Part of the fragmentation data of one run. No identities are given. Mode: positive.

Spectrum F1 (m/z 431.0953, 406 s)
[98.984,72], [128.953,5], [131.008,8], [181.064,6],
[208.953,30], [210.950,16], [225.146,6], [273.090,4],
[274.098,35], [275.103,6], [283.184,6], [320.919,6],
[357.219,8], [371.201,7], [383.217,45], [384.220,22],
[386.210,7], [431.095,100]

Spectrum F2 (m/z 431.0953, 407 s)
[208.978,19], [239.175,10], [311.325,28], [318.958,36],
[320.941,100], [330.300,11], [342.155,15], [343.111,13],
[357.362,12], [371.152,36], [373.082,15], [383.372,53],
[384.417,33], [386.376,21], [399.429,13], [412.466,20],
[413.264,30], [414.305,10]

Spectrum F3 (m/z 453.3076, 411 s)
[210.185,3], [260.152,6], [292.202,21], [332.233,6],
[360.227,4], [361.235,16], [372.227,13], [408.249,100]

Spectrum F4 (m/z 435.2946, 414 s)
[98.984,6], [288.170,36], [289.155,2], [372.228,100],
[390.275,26]

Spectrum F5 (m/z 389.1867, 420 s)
[105.070,100], [106.073,59], [107.076,14], [128.954,3],
[333.192,39], [351.284,2]

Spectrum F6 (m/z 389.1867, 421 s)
[105.057,58], [106.086,26], [107.047,9], [126.990,9],
[127.951,7], [264.334,8], [265.181,8], [270.137,5],
[281.147,5], [282.220,13], [283.095,25], [305.120,7],
[326.225,7], [329.206,9], [333.205,100], [344.282,5],
[371.205,20], [372.287,23]

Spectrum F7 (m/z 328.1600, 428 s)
[174.970,28], [207.977,15], [216.124,15], [225.078,13],
[244.177,17], [245.064,15], [250.985,56], [252.070,29],
[253.076,37], [254.195,25], [269.201,25], [270.046,15],
[283.347,52], [291.970,30], [293.168,14], [309.337,23],
[310.387,100], [311.180,55]

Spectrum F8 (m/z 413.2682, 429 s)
[88.094,95], [128.837,15], [213.203,10], [227.103,11],
[228.268,10], [237.139,11], [255.257,50], [281.224,11],
[297.290,16], [309.200,11], [313.121,29], [326.276,36],
[353.377,45], [355.373,20], [357.754,14], [368.336,100],
[395.423,71], [396.404,73]

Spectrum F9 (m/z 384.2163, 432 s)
[172.150,16], [175.060,25], [195.186,15], [253.244,18],
[283.317,36], [299.092,14], [321.305,17], [323.300,16],
[324.324,21], [328.357,28], [337.330,21], [339.273,44],
[340.983,17], [348.294,26], [349.300,21], [366.247,100],
[367.271,72], [371.175,14]

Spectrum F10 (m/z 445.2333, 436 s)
[197.074,7], [239.050,8], [253.174,5], [313.178,5],
[333.196,9], [341.144,5], [344.234,5], [371.290,6],
[377.335,13], [387.347,11], [397.423,4], [400.327,9],
[409.209,4], [424.272,4], [427.276,31], [428.269,6],
[429.181,100], [437.392,4]

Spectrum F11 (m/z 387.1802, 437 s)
[96.978,4], [105.023,100], [108.953,2], [118.963,6],
[126.965,16], [136.989,3], [144.951,5], [233.090,5],
[245.083,4], [263.116,16], [265.107,10], [281.123,49],
[369.276,4]

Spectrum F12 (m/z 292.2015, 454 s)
[126.002,2], [161.092,2], [196.121,2], [207.148,4],
[209.096,100], [210.088,34], [219.260,7], [236.172,3],
[246.115,3], [249.988,2], [257.209,3], [273.225,11],
[274.201,24], [275.201,22], [276.097,3]

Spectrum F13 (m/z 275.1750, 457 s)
[137.070,3], [149.073,5], [153.057,2], [189.081,3],
[191.112,3], [205.093,4], [215.218,3], [217.107,9],
[219.144,100], [229.238,9], [231.220,2], [233.198,3],
[239.266,2], [247.240,9], [257.260,30]

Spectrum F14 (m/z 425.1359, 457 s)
[121.065,3], [143.033,2], [153.849,2], [210.186,4],
[263.705,3], [305.100,3], [305.322,3], [306.179,3],
[356.784,2], [374.044,2], [378.265,26], [379.268,100],
[380.269,17]

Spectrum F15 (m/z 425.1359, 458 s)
[185.019,4], [215.098,4], [237.196,3], [271.265,4],
[307.204,5], [322.336,3], [323.307,7], [324.332,5],
[325.309,5], [351.262,9], [365.234,7], [367.190,7],
[378.203,29], [379.336,100], [381.393,6], [406.495,4],
[407.378,15], [408.503,12]

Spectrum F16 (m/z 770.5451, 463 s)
[192.932,40], [344.114,70], [357.179,18], [377.126,19],
[395.476,50], [466.393,22], [570.464,31], [577.411,35],
[604.044,20], [629.852,27], [641.533,40], [685.102,30],
[709.281,43], [721.660,20], [727.040,41], [743.773,25],
[752.391,100], [753.671,68]

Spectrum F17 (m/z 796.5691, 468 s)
[220.130,27], [262.187,26], [267.245,22], [340.191,47],
[398.445,100], [399.427,52], [555.271,38], [565.852,29],
[639.463,21], [657.617,26], [703.722,26], [709.234,30],
[736.555,33], [739.269,24], [753.461,28], [765.766,23],
[768.085,24], [779.442,71]

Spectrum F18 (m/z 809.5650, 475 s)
[333.140,15], [376.326,20], [434.277,42], [485.298,20],
[534.933,20], [563.017,23], [636.439,24], [663.133,16],
[691.036,24], [693.319,19], [709.709,16], [711.460,20],
[722.498,29], [725.329,34], [747.744,14], [779.610,23],
[783.742,18], [791.529,100]

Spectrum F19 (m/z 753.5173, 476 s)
[130.986,4], [142.008,4], [144.005,3], [354.287,3],
[365.991,4], [376.259,71], [377.262,100], [378.265,62],
[432.100,3], [454.973,3], [585.285,3]

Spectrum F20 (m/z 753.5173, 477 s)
[376.276,62], [377.293,100], [378.287,61]

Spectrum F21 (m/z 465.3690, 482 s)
[250.219,5], [376.244,31], [377.326,47], [378.273,100],
[381.214,7], [401.831,7], [402.443,26], [405.199,11],
[406.189,8], [407.314,9], [419.394,11], [420.397,50],
[421.445,7], [422.155,5], [429.325,9], [435.278,6],
[447.231,25], [448.314,23]

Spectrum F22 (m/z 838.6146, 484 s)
[459.896,8], [566.583,8], [631.745,7], [653.746,100],
[655.759,16], [665.198,20], [683.406,9], [721.484,12],
[740.709,15], [743.534,9], [751.747,19], [752.368,16],
[754.260,9], [767.652,9], [778.755,22], [795.551,17],
[813.582,13], [821.431,14]

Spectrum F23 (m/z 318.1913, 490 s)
[113.094,16], [125.144,3], [173.173,2], [209.126,3],
[216.263,3], [241.202,8], [255.144,3], [257.199,3],
[258.113,6], [265.256,4], [272.246,4], [276.144,2],
[283.237,8], [300.168,32], [301.163,100]

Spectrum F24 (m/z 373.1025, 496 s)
[126.166,43], [128.954,77], [248.081,49], [296.841,48],
[313.200,100], [330.765,47], [350.005,46], [369.212,47]

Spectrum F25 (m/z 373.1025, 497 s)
[211.177,16], [216.124,12], [241.177,14], [257.237,21],
[258.206,13], [271.225,46], [288.261,13], [295.188,30],
[299.319,14], [313.308,78], [315.304,16], [317.364,33],
[328.354,15], [333.765,17], [341.169,14], [355.397,98],
[356.224,50], [357.231,100]

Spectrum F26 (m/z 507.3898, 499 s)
[114.003,3], [132.044,100], [221.052,3], [371.110,2],
[376.292,87], [395.375,3], [420.322,3], [433.439,5],
[447.250,11], [449.384,3], [456.467,6], [463.221,4],
[464.365,4], [475.408,2], [481.329,3], [489.405,19],
[490.313,3], [499.170,4]

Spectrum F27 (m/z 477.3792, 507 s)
[102.070,100], [376.328,17], [377.329,13], [378.385,3]

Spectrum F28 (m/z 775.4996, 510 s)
[398.241,63], [399.244,100], [400.247,61]

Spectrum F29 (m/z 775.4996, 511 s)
[398.283,65], [399.295,100], [400.288,58]

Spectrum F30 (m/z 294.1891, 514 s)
[168.167,7], [190.170,6], [193.177,6], [206.196,11],
[209.207,42], [210.209,30], [211.161,11], [211.849,6],
[220.252,7], [221.229,27], [234.166,7], [235.216,9],
[238.239,13], [248.281,10], [249.254,7], [276.234,100],
[277.171,68], [278.172,5]

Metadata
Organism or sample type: Homo sapiens
Instrument: LTQ Orbitrap Velos
Sample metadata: time: 24 h; treatment: mock infection (no virus); material: primary lung fibroblasts; method: lipidomics LC-MS/MS, positive mode, HSS T3, LTQ Orbitrap Velos
Study: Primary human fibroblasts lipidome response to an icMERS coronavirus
